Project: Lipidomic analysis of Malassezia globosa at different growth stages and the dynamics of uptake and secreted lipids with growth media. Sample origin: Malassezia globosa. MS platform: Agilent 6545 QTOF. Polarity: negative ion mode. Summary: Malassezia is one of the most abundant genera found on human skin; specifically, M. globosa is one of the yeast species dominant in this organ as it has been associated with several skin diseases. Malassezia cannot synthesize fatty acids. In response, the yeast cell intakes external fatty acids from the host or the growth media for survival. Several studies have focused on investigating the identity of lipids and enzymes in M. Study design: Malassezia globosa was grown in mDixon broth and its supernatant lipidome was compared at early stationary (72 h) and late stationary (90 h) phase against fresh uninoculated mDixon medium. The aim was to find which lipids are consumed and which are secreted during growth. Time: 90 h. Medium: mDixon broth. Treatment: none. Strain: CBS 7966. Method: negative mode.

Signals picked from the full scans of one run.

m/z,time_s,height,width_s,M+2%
219.028,1284,9.3e2,17,-
413.308,1284,1.3e3,6,-
297.155,1284,9.0e2,2,-
161.004,1284,9.0e2,11,-
415.321,1285,1.6e3,3,-
543.315,1285,9.3e2,3,-
202.002,1285,8.8e2,10,-
472.316,1285,1.7e3,10,-
783.564,1285,1.2e3,12,-
559.319,1285,8.3e2,8,-
144.053,1285,9.5e2,2,-
755.534,1286,8.9e2,17,-
558.318,1286,8.5e2,8,-
260.008,1286,9.5e2,11,-
104.001,1287,8.3e2,3,-
415.316,1288,1.2e3,3,-
207.011,1288,1.1e3,3,-
142.925,1288,9.2e2,8,-
1061.826,1290,1.0e3,2,-
429.303,1290,9.2e2,8,-
542.319,1291,8.5e2,11,-
118.900,1291,1.0e3,2,-
173.006,1291,9.0e2,4,-
160.008,1292,8.4e2,4,-
543.318,1293,1.3e3,12,-
175.003,1294,1.9e3,8,-
415.318,1294,1.5e3,5,-
170.833,1294,9.3e2,4,-
128.001,1295,9.0e2,5,-
284.269,1296,8.6e2,25,-
157.015,1298,1.2e3,3,-
265.149,1299,1.7e3,3,-
118.997,1299,1.2e3,5,-
501.306,1299,1.1e3,3,-
149.005,1299,1.0e3,7,-
516.324,1300,1.9e3,29,-
415.318,1300,1.6e3,4,-
248.970,1301,8.8e2,7,-
1836.427,1301,8.5e2,5,71
490.316,1301,1.1e3,18,-
530.319,1302,1.5e3,5,-
309.175,1302,8.7e2,5,-
240.062,1302,1.1e3,7,-
313.079,1302,1.8e3,6,-
191.016,1302,1.5e3,4,-
297.154,1302,9.1e2,15,-
381.233,1303,1.7e3,3,-
128.001,1303,1.1e3,2,-
460.333,1303,9.5e2,4,-
709.649,1303,8.8e2,29,-
593.132,1303,9.3e2,5,-
128.999,1304,1.7e3,2,-
116.928,1304,1.3e3,4,-
118.001,1304,8.8e2,6,-
429.305,1305,1.6e3,4,-
175.873,1305,9.3e2,7,-
713.622,1305,8.7e2,27,-
174.007,1305,1.3e3,3,-
532.319,1305,1.2e3,7,-
257.937,1305,9.9e2,12,-
826.632,1305,8.6e2,32,-
558.331,1306,9.1e2,22,-
805.985,1306,8.4e2,9,-
248.972,1306,8.3e2,4,-
132.013,1306,1.3e3,9,-
1641.349,1307,1.5e3,5,-
144.052,1307,9.3e2,11,-
1646.347,1308,1.0e3,6,-
248.961,1308,9.6e2,8,-
1532.354,1308,1.4e3,5,41
825.630,1308,1.3e3,29,-
462.314,1308,1.1e3,20,-
559.326,1308,1.0e3,13,-
371.067,1310,1.1e3,5,-
443.321,1310,8.4e2,7,-
413.311,1310,8.3e2,3,-
501.308,1311,1.2e3,13,-
207.010,1311,1.0e3,22,-
218.929,1311,1.2e3,6,-
129.020,1311,1.4e3,2,-
235.023,1311,1.0e3,4,-
233.008,1311,9.2e2,3,-
326.189,1312,1.1e3,14,-
309.175,1312,9.1e2,12,-
104.997,1312,1.5e3,12,-
204.000,1312,8.8e2,5,-
321.212,1312,8.8e2,10,-
429.304,1313,1.5e3,12,-
701.588,1313,8.4e2,7,-
817.733,1313,8.9e2,4,-
297.153,1314,9.8e2,8,-
824.633,1314,8.8e2,25,-
104.001,1314,1.1e3,3,-
162.007,1314,1.0e3,17,-
190.019,1315,1.0e3,6,-
248.972,1315,8.9e2,9,-
136.862,1315,8.7e2,4,-
186.957,1315,9.7e2,7,-
490.316,1316,1.2e3,6,-
513.329,1316,1.1e3,2,-
